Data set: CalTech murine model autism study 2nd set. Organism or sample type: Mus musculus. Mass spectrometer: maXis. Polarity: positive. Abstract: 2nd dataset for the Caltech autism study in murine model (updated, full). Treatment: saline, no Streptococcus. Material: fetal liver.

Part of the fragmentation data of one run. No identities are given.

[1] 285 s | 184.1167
75.0255|11  77.0072|12  83.0844|10  91.8995|9  93.0509|5  95.0194|9  113.9639|14  124.0366|8  131.9692|10  141.0272|13  141.9569|14  145.0460|10  156.1117|13  156.1353|17  159.9692|100  161.0756|11  161.0990|58  163.1154|19  164.9857|22  180.1096|13  181.1268|13  184.1132|53

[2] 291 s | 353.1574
126.0602|5  131.0021|9  141.0502|5  148.0412|4  162.9752|4  184.9923|4  202.8859|6  209.0351|8  219.2364|5  223.0441|4  224.1373|4  241.0887|5  258.0502|5  259.0271|11  261.0168|7  261.9970|5  263.0537|6  268.9953|5  306.9948|5  309.2403|4  351.1581|4  353.1588|100

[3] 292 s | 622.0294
125.9934|5  156.0821|3  204.9740|3  232.1601|3  245.9374|5  247.9358|5  248.9172|4  269.9368|3  287.9456|3  290.9229|2  311.0818|14  311.9478|4  393.9710|5  413.9659|3  435.9906|4  437.0183|2  475.9882|4  477.9941|5  501.3091|3  528.9670|2  540.0023|5  622.0274|100

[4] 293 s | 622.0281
86.0974|3  129.0987|3  171.1186|3  245.9383|7  246.9206|3  248.9137|3  267.9537|3  268.9172|4  287.9486|3  290.9285|2  291.9570|2  311.0804|8  312.0826|4  329.9547|2  331.9510|4  333.0645|3  411.9977|3  455.9919|2  475.9993|3  540.0018|10  558.0204|4  622.0300|100

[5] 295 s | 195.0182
98.9754|79  108.9547|45  122.0637|97  135.0486|100  147.9982|71  149.0075|74  149.1148|47  150.0155|66  152.9337|82  157.0076|79  167.0217|66  182.9930|84  185.0520|63  186.0343|68  186.9711|61

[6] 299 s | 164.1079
84.0438|7  94.0646|19  106.0249|9  114.0254|9  119.0025|3  122.0175|6  128.0442|11  131.0049|6  140.0519|6  144.0246|6  149.9800|6  162.0717|8  164.1092|100

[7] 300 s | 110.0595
75.0123|54  77.9987|78  87.0046|62  96.0050|100  97.0294|68

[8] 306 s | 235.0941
149.0131|25  160.0484|8  176.9742|9  177.0129|9  190.9988|9  192.9679|11  193.9827|12  203.1311|14  210.0033|13  212.9081|9  235.0944|100

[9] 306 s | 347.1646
111.0260|7  116.0169|7  137.0956|28  140.0689|9  141.0791|9  146.1047|11  154.1219|18  187.9839|8  198.1489|11  208.8656|8  212.1121|34  225.0468|9  227.0139|8  239.0524|8  244.1153|13  244.1356|14  244.1553|20  252.7825|8  272.8644|9  302.9448|10  308.1211|8  347.1606|100

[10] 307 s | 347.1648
86.0056|10  93.0487|11  97.0073|8  134.0881|10  140.9824|10  169.1293|9  174.0303|9  184.0749|13  189.0394|10  192.8409|14  192.9589|9  198.9091|12  201.0121|9  212.1098|27  244.1616|30  289.0467|14  298.1026|8  320.0883|10  327.1099|10  340.1849|14  345.1064|9  347.1605|100

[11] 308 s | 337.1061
82.9414|3  133.0799|3  149.0108|3  166.0141|4  169.1128|4  177.0048|3  180.0184|4  201.0778|4  233.9766|4  237.0732|3  238.0822|3  252.9383|3  253.0260|3  255.0359|4  263.0036|3  279.9727|3  281.0147|3  291.0483|4  293.1677|4  313.8881|5  334.0631|5  337.1066|100

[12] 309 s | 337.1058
125.0988|6  126.0504|7  132.1050|6  185.0225|9  207.0682|9  217.1179|9  223.0504|10  223.1645|8  229.0889|7  233.9710|7  247.0056|9  250.9906|6  257.1290|9  258.7183|13  261.0179|6  273.0410|7  274.9518|6  289.0713|11  290.0129|6  293.0710|9  296.9925|6  337.1076|100

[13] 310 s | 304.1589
76.0198|13  86.9896|11  119.0890|9  139.1142|11  142.0324|11  150.9888|10  154.1257|18  166.0196|10  170.0719|11  180.0676|11  184.9433|9  185.0240|10  195.0868|11  197.1112|13  200.1601|13  215.0265|12  246.9890|10  251.0452|11  259.0140|15  272.1306|12  288.1262|11  304.1593|100

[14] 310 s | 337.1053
146.0653|6  167.0262|9  169.0153|4  185.9920|7  188.0739|6  193.9910|4  209.0367|4  214.0149|4  219.0245|7  232.0755|4  234.0207|5  237.1122|7  245.0969|4  248.9171|5  255.1027|6  262.0194|6  262.9958|6  274.0663|5  280.2261|6  280.9863|4  314.1251|8  337.1042|100

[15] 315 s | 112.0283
84.0114|10  88.0200|6  90.0165|12  93.0218|29  94.0113|5  97.0130|5  99.0175|25  106.0235|5  112.0287|100

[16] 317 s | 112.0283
75.0088|5  84.0144|4  93.0198|26  96.9897|6  99.0190|5  109.0273|3  112.0282|100

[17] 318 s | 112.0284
75.0110|5  79.0148|5  84.0154|12  90.0134|13  93.0205|18  99.0212|16  103.0229|4  112.0281|100

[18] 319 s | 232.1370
76.0263|9  103.0289|7  112.0289|7  121.0884|7  128.1428|7  141.0624|5  146.0582|5  162.9921|7  168.9257|6  175.0369|5  185.0764|6  186.1124|9  187.1450|7  195.0244|6  203.1258|3  206.0679|10  210.1961|9  215.1167|18  217.1124|4  232.1361|100

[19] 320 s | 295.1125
133.0113|10  134.0979|24  137.0020|10  149.0377|8  153.0524|9  158.0929|10  182.0429|9  185.0787|11  192.0633|9  192.0896|35  194.9675|16  202.9884|12  207.0265|9  216.9491|10  234.9190|8  239.1529|11  241.0301|9  259.0307|11  264.9759|9  270.9951|13  293.2249|8  295.1128|100

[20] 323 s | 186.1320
75.0286|12  77.0035|7  79.0205|9  90.0167|9  95.0133|7  117.9805|9  127.0382|8  127.0929|14  135.0850|9  145.1033|17  149.0094|11  151.0145|8  163.1157|100  164.0361|9  166.9819|5  167.0700|10  181.1268|49  181.9571|7  183.0230|7  186.1321|61

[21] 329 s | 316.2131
116.0716|10  130.9993|5  144.0679|20  149.0596|100  150.0678|18  155.1459|7  158.0842|32  168.9791|7  177.0068|7  186.9866|9  188.9964|9  190.9350|14  204.0118|6  204.0889|14  221.9968|13  225.0830|9  234.9612|6  242.9408|8  259.9711|7  276.9710|6

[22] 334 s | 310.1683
105.8612|11  120.0092|16  131.0013|33  135.0043|15  138.0222|100  174.1240|11  180.0343|10  198.0171|5  198.0443|50  211.8359|19  221.0285|18  228.9796|10  230.0006|12  238.9302|12  239.0451|27  245.0268|11  256.9482|7  258.2519|6  260.0207|7  263.0509|16  293.0562|11  310.1668|66

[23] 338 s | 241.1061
112.0298|12  113.0636|10  120.0811|9  131.0493|12  133.0131|9  145.1067|14  149.0096|12  176.7885|5  176.7983|6  178.1604|7  188.9979|12  194.0057|13  194.0716|8  203.0044|7  207.1442|15  213.0284|5  223.0603|8  224.0848|10  241.1051|100

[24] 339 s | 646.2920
86.0969|3  159.8763|3  249.9039|3  425.0295|3  492.8557|3  500.2264|3  511.9025|3  512.4446|4  518.2238|8  536.2394|11  552.9063|3  554.1789|5  554.2469|100  555.2504|19  556.2489|8  561.2760|4  572.2499|7  584.0921|3  627.8165|3  641.7538|3  643.9997|3  646.2888|10

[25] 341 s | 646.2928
185.1119|3  282.0309|4  413.2207|3  472.0194|4  490.0303|3  500.2115|7  518.2176|6  536.2406|15  537.2458|4  549.6462|3  554.1851|3  554.2477|100  554.4146|4  555.1742|3  555.2480|37  556.2474|17  558.2409|4  572.2526|16  573.2548|8  596.7358|3  605.3322|4  643.5500|3

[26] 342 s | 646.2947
169.0236|8  241.1348|4  387.2629|6  500.2246|4  518.2299|8  536.2382|21  553.4027|5  554.1828|6  554.2473|100  555.0771|5  555.2486|35  556.2612|9  558.2579|5  559.9117|5  565.8914|4  572.2617|15  574.0159|6  577.9905|5  611.2363|5  642.6668|5  644.0084|9  644.6760|4

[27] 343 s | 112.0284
75.0100|7  93.0076|9  93.0231|24  99.0211|14  100.0343|14  103.0175|11  112.0274|100

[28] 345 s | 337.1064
131.0856|4  149.0130|8  151.0100|8  167.0229|2  169.0204|3  188.0722|3  193.9760|4  195.0186|5  196.1094|4  221.2281|3  224.0012|5  233.0353|3  239.0584|6  251.0921|4  262.0050|13  263.0047|11  294.9370|2  307.1100|7  317.2132|3  320.8214|4  326.9851|2  337.1049|100

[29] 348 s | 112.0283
81.0092|8  84.0148|12  90.0038|3  93.0206|37  98.9987|7  99.0205|31  103.0262|12  109.0163|2  112.0289|100

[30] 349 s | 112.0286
84.0147|3  88.0257|3  89.0022|5  91.0281|3  93.0198|37  97.0290|5  99.0202|28  100.0309|4  102.0283|3  103.0255|5  105.0097|4  106.0302|9  109.0299|3  112.0283|100

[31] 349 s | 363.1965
104.9981|14  113.1333|8  123.0549|5  130.0300|10  130.0484|9  131.0343|6  140.0755|6  148.0428|17  199.1441|7  216.0336|10  216.1266|6  217.1169|8  234.0437|19  251.0703|18  260.9894|7  261.1754|5  292.8574|5  320.0450|6  326.8911|7  345.1430|6  346.1677|21  363.1967|100

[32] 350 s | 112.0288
83.9320|4  84.0151|8  86.9769|2  88.0395|1  90.0122|3  93.0206|12  98.0144|3  98.9963|3  99.0196|17  100.0184|2  102.0281|2  106.0112|2  106.0333|4  112.0281|100

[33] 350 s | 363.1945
111.1143|16  113.1286|10  121.9889|20  130.0325|39  131.0018|27  144.0128|12  150.0300|10  188.0338|26  190.9892|10  211.9773|12  215.0290|12  217.1253|11  233.0023|14  234.0450|12  260.1664|20  284.9844|18  291.0356|12  293.0129|23  295.2131|15  326.2372|12  346.1682|12  363.1921|100

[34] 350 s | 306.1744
77.0039|12  105.0002|59  111.1157|21  113.1306|13  125.0039|13  130.0319|33  131.0949|17  136.0100|13  148.0408|14  152.9924|14  167.0140|15  177.0181|41  194.0473|21  217.1299|31  223.0506|12  229.0285|12  247.0359|11  249.0647|12  289.1514|11  304.1439|13  304.2551|13  306.1758|100

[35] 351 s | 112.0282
82.9711|5  84.0163|8  93.0218|27  97.0288|7  99.0190|7  102.0259|8  112.0274|100

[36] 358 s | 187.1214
93.0358|8  98.9859|5  112.0296|18  131.0010|6  138.0238|8  145.1014|10  149.0043|6  163.1152|14  164.0200|7  164.0612|10  165.1019|11  169.0409|10  175.0509|8  181.0751|8  181.1268|11  187.1234|100

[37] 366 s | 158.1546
93.0229|17  112.0294|69  113.0292|11  114.9526|7  121.0329|44  128.9528|12  131.9739|12  141.0899|10  147.0336|14  158.1560|100

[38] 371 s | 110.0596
96.0105|85  110.0607|100

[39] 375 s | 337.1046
112.9906|5  131.0096|7  131.9116|5  172.0610|5  205.0184|5  219.1801|4  225.1798|7  226.9358|4  231.1314|7  233.0205|6  244.9541|4  253.1742|5  262.9160|6  263.0050|5  272.1200|4  276.9870|4  279.0224|5  282.1175|4  291.1536|4  295.1459|4  322.1969|4  337.1035|100

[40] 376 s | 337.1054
98.1035|7  131.9859|6  178.1258|6  192.9228|6  192.9767|6  212.9985|7  219.0242|8  233.0735|6  234.1312|6  259.0269|10  260.8987|6  266.8170|5  276.0097|9  293.1956|5  298.9474|6  299.2072|7  308.0671|5  314.9621|5  320.2350|7  325.1831|7  335.2152|8  337.1030|100

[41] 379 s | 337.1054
80.9532|11  131.0047|10  135.0150|7  143.0003|7  148.9621|9  149.0180|10  156.0955|8  188.9771|6  213.0093|7  233.0459|7  244.9993|11  247.1100|7  254.0187|7  262.9858|6  279.0988|10  287.1468|7  297.3216|9  298.9147|9  319.2735|7  319.2978|7  335.2197|8  337.1052|100

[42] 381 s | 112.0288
81.0607|12  84.0144|8  88.0041|9  93.0203|64  97.0275|21  98.9941|5  99.0221|13  103.0265|11  106.0151|11  106.0244|11  112.0282|100

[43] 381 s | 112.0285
84.0173|3  88.0049|4  88.0242|5  93.0195|40  99.0198|23  102.0254|2  106.0158|5  109.0246|4  112.0284|100

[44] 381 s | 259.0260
130.9804|15  131.0040|58  132.0073|18  149.0118|47  153.9463|19  156.1724|15  163.9032|15  166.9913|15  168.9721|25  184.9894|81  185.0382|14  185.9890|17  193.0412|13  202.9967|44  203.7667|13  204.0018|17  214.1651|23  223.0473|100  224.0603|17  225.0432|34  241.0582|22  243.1434|22

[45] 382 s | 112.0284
75.0107|6  84.0140|11  88.0030|5  93.0199|43  99.0190|29  106.0139|5  107.0126|5  108.9569|3  109.0331|8  112.0287|100

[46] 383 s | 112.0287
79.0163|6  79.9960|5  88.0024|5  90.0175|4  93.0184|30  99.0202|33  100.0370|5  100.9900|4  102.0261|6  103.0235|5  105.9370|5  106.0153|7  109.0353|7  110.0168|6  112.0286|100

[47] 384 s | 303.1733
83.0872|9  113.0601|43  147.1210|10  192.0294|10  194.0097|13  200.1470|52  200.1618|50  202.1564|13  203.0012|17  222.1187|9  237.0372|11  238.1284|11  245.9857|10  249.0169|13  256.0771|18  257.0414|13  264.9581|9  273.7037|12  276.0925|12  286.1493|14  292.0180|10  303.1747|100

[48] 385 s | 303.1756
80.0855|7  101.1392|8  112.0394|5  112.9901|7  113.0600|100  115.0669|5  118.0470|5  129.0175|5  130.0474|10  140.1405|5  143.1594|6  147.0283|6  147.0905|6  199.7805|5  200.1607|27  202.1737|5  208.9537|7  228.1881|5  239.0552|8  263.0038|7  286.1545|6  303.1794|53

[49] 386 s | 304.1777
89.0584|4  111.1165|4  112.0428|7  113.0594|100  114.0651|6  116.0525|4  118.0130|4  123.1186|4  142.1552|8  142.9432|4  148.0575|5  154.1639|6  162.0189|4  185.0849|4  200.1509|18  200.1597|17  201.1456|4  204.9671|4  218.0362|6  230.0105|6  250.9345|4  286.1414|5

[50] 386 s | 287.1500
113.0594|100  114.0667|6  131.0017|9  140.1426|5  156.1408|11  173.0069|7  193.0383|10  204.0099|6  207.0103|8  212.0061|20  213.9820|7  214.0742|7  220.9372|9  227.0052|6  227.2190|8  232.0302|11  232.9069|9  246.9653|8  259.0398|8  267.1718|8  270.0550|10  271.2096|5

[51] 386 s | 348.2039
113.0581|100  114.0642|16  115.0390|6  136.9416|5  158.9178|4  164.0777|6  169.9860|7  184.9537|5  185.9626|5  199.9877|5  201.0208|5  248.0104|4  249.9658|8  259.0076|7  272.7970|4  281.9886|6  288.9781|5  301.0580|5  302.9411|4  308.9237|6  346.2189|11  346.3054|9

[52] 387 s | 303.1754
83.0885|9  102.0527|6  113.0611|85  130.0478|5  131.0892|8  141.0782|7  142.1573|18  175.1138|6  176.0473|6  183.1094|6  189.0497|8  200.1492|41  228.9628|5  229.0390|8  246.9920|6  258.0899|6  261.1534|5  270.3316|5  286.1450|20  288.1508|6  298.9839|8  303.1725|100

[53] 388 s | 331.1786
113.0589|100  123.0595|10  149.0546|21  182.9995|7  194.9922|13  195.0168|19  200.0091|12  225.2239|12  231.0158|10  234.1423|10  242.0061|15  249.0184|15  257.0128|8  265.0006|13  269.1209|11  276.9851|9  287.0265|12  288.9645|19  291.0275|8  292.1647|12  299.1404|16  311.2106|9

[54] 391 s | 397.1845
130.0631|8  131.0015|7  148.0725|8  160.0507|11  184.0744|5  216.1102|8  222.0542|10  238.0039|8  250.8032|5  259.9783|6  274.0443|9  283.9975|8  292.0529|7  312.9420|7  315.9549|7  320.9704|5  322.9744|7  330.9532|6  339.0089|6  356.8927|7  370.9891|6  397.1864|100

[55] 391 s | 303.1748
83.0870|4  101.0302|4  112.0291|13  113.0558|4  116.0130|5  130.0538|3  142.1613|12  149.0167|4  158.1109|4  166.0784|4  166.1562|3  167.0224|3  183.1212|8  183.9837|4  200.1484|28  201.1296|3  202.9498|5  213.0403|4  219.0985|5  286.0988|4  286.1504|14  303.1746|100

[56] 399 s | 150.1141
90.0132|16  110.0121|14  132.0986|7  146.0004|5  150.1120|100

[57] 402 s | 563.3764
86.0948|5  135.0496|6  184.0769|7  185.0309|5  239.0704|7  270.2800|6  335.9777|7  347.0131|7  359.6626|6  375.9578|5  391.4380|7  410.1676|5  475.5314|5  489.2563|7  505.0743|5  505.5149|6  514.2256|7  519.0067|10  532.0283|5  542.3315|8  555.2855|7  563.3748|100

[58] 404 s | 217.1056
120.0299|16  144.0767|16  146.0995|11  149.0151|11  151.0108|11  183.0034|21  183.0177|21  188.1005|21  189.0580|21  195.0277|16  217.1081|100

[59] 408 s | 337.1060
85.0633|5  154.9366|5  164.9857|5  214.0708|6  215.1417|6  237.0005|7  237.0834|6  239.0356|7  239.2798|5  240.0465|8  242.0378|8  243.0540|10  259.0502|5  263.0078|7  266.9867|6  269.0987|6  295.9487|8  302.9617|8  335.1195|5  335.2097|7  335.3065|6  337.1106|100

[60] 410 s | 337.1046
111.0081|6  140.0635|6  167.0298|9  174.9624|6  182.8709|6  188.9229|13  197.0477|7  205.9830|10  256.1306|6  263.0078|16  264.0137|7  265.1796|8  270.3063|8  284.0495|6  293.8986|6  295.0022|7  310.9993|6  316.8585|7  317.9818|7  321.1696|6  331.1067|8  337.1063|100
